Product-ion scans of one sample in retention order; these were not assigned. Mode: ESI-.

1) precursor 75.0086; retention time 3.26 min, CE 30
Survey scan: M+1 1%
72.9930 2
75.0086 100

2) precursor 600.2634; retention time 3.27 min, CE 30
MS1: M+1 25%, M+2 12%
227.1405 9
341.1826 7
410.2064 5
428.2152 20
478.1933 75
490.1932 76
491.1967 4
508.2036 100
509.2064 6
552.2407 19
564.2426 8
582.2521 60
583.2611 4
600.2616 14

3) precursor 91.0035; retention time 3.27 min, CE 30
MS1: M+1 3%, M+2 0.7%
44.9981 100

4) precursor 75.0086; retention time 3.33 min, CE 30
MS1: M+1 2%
72.9930 1
75.0086 100

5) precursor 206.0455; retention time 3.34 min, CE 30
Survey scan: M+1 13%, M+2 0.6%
161.0445 5
162.0557 19
163.0589 100
189.0383 9

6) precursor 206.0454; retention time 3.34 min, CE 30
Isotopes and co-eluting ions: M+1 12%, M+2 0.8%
162.0557 19
163.0589 100
189.0382 9

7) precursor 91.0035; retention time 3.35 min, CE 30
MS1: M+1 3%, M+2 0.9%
44.9981 100

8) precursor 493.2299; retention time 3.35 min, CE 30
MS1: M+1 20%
80.9650 8
112.9368 4
130.0868 9
162.0560 24
206.0454 94
223.1526 5
242.1877 9
286.1764 100
413.1830 8
434.2644 5
435.2637 4

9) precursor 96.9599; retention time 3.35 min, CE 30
78.9589 2
96.9599 100

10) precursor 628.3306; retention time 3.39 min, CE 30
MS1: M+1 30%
554.2936 29
566.2938 12
584.3036 100
585.3057 7
628.3300 6

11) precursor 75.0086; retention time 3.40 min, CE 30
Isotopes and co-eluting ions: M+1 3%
72.9930 1
75.0086 100

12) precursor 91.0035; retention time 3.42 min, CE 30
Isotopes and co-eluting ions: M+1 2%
44.9981 100

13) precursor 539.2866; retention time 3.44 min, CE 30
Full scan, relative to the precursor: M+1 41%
493.2804 100
494.2840 6

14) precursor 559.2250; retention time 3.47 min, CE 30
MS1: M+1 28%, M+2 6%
128.0350 100
175.0396 15
239.0666 25
241.1187 23
352.1499 14
370.1599 12
541.2136 5
559.2234 30

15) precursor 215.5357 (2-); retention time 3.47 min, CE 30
79.9573 5
80.9651 100
135.0448 5
215.5366 4
350.1057 87
351.1089 18

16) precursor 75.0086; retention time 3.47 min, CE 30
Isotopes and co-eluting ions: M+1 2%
72.9930 1
75.0086 100

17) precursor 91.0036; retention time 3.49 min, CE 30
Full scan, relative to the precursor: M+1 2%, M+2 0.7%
44.9981 100

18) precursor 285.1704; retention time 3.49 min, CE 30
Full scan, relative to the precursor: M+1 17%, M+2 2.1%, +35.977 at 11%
175.1493 1
285.1699 100

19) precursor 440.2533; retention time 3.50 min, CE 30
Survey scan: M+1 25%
93.0343 2
114.0558 20
130.0619 31
147.0449 2
186.1613 3
228.1709 5
281.1983 2
292.2023 28
334.2128 42
346.2133 5
396.2607 5
440.2537 100

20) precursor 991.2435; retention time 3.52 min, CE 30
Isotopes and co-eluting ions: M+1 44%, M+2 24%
296.0881 13
314.0985 14
330.0758 6
348.0855 100

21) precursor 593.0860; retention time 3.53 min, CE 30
96.9600 100
348.0861 14

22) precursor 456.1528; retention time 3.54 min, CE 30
79.9572 1
80.9649 2
91.9508 1
124.0077 1
156.8248 1
169.9544 1
216.0905 1
225.7923 1
341.4093 1
369.1821 2
409.2838 1
456.1530 100

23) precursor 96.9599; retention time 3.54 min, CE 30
78.9591 3
96.9599 100

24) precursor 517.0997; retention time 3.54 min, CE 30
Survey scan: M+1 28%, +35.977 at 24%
80.9652 5
128.0355 5
280.0916 7
292.0932 5
336.0823 18
370.0097 7
370.0680 100
473.2112 5
487.2359 6

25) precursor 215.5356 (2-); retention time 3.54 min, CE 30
73.0294 5
79.9572 11
80.9650 100
171.1026 4
172.0973 5
215.5356 31
267.0561 7
350.1056 95
351.1090 18

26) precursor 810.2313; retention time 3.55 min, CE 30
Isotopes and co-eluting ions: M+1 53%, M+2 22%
314.1060 100
348.0863 7

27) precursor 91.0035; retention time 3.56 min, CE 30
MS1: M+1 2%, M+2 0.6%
44.9981 100

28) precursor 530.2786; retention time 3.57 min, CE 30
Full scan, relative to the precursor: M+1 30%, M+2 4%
58.9168 1
58.9209 4
80.9652 1
114.0560 1
387.1640 1
429.1748 1
451.1611 1
530.2775 100

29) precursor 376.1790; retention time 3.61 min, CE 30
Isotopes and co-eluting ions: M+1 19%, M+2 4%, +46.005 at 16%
79.9574 1
80.9652 1
120.0131 1
223.1112 1
242.0172 1
289.1508 1
330.1036 3
340.2274 1
376.1818 100

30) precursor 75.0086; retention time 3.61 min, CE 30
72.9931 1
75.0086 100

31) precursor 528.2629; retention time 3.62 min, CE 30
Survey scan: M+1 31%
80.9653 1
114.0559 1
154.0616 1
174.1938 1
364.0180 1
389.1653 1
528.2626 100

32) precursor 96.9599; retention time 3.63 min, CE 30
78.9589 2
96.9599 100

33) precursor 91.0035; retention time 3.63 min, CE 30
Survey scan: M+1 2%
44.9981 100

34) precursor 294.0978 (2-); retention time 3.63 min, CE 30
79.9575 18
80.9653 16
85.0292 9
96.9599 7
100.0405 8
129.0192 100
147.0453 6
164.0713 91
232.0972 6
253.6122 5
276.0872 42
277.0876 4
441.6517 4
508.2347 5

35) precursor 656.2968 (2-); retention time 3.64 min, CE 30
161.0452 12
221.0663 5
552.2667 27
552.7681 15
633.2927 33
633.7943 21
973.4992 15
974.5018 6
1087.5302 9
1088.5337 5
1105.5396 100
1106.5426 51
1267.5935 13
1268.5956 8

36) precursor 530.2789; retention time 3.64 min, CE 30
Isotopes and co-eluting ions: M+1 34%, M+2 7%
58.9209 4
530.2778 100

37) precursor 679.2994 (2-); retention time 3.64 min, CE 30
161.0454 15
317.1138 5
335.1241 11
552.2670 37
552.7681 21
633.2928 92
633.7947 58
634.2951 7
973.4977 10
974.5018 5
1087.5284 8
1105.5413 100
1106.5443 58
1107.5397 7
1267.5920 16
1268.5980 13

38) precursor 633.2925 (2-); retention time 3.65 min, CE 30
161.0453 10
179.0555 5
221.0667 6
552.2666 21
552.7689 10
633.2934 18
973.4998 21
974.5020 9
1059.5381 7
1087.5297 9
1088.5370 4
1105.5416 100
1106.5443 52
1107.5457 6

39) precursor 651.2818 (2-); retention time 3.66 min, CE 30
140.8478 4
633.2893 5
925.4804 6
1105.5378 10
1106.5416 7
1249.5874 4
1267.5942 100
1268.5906 52
1269.6124 4

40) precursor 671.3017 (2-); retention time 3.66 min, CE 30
161.0453 14
544.2695 31
544.7712 19
625.2955 91
625.7971 58
626.2966 7
957.4987 12
958.5110 5
1071.5387 8
1072.5397 4
1089.5461 100
1090.5479 52
1091.5549 5
1251.5970 18
1252.6094 11
1268.6074 4

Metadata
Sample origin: Mus musculus
Mass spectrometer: Thermo Orbitrap Exploris 120
Preparation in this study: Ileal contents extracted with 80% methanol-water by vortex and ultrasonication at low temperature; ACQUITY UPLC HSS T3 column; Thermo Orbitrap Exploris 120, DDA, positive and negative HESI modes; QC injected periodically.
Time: 8 weeks
Strain: C57BL/6J
Material: ileal contents
Treatment: saline control (gavage)
Dose: 0 mg/kg
Extract: 80% methanol-water
Project: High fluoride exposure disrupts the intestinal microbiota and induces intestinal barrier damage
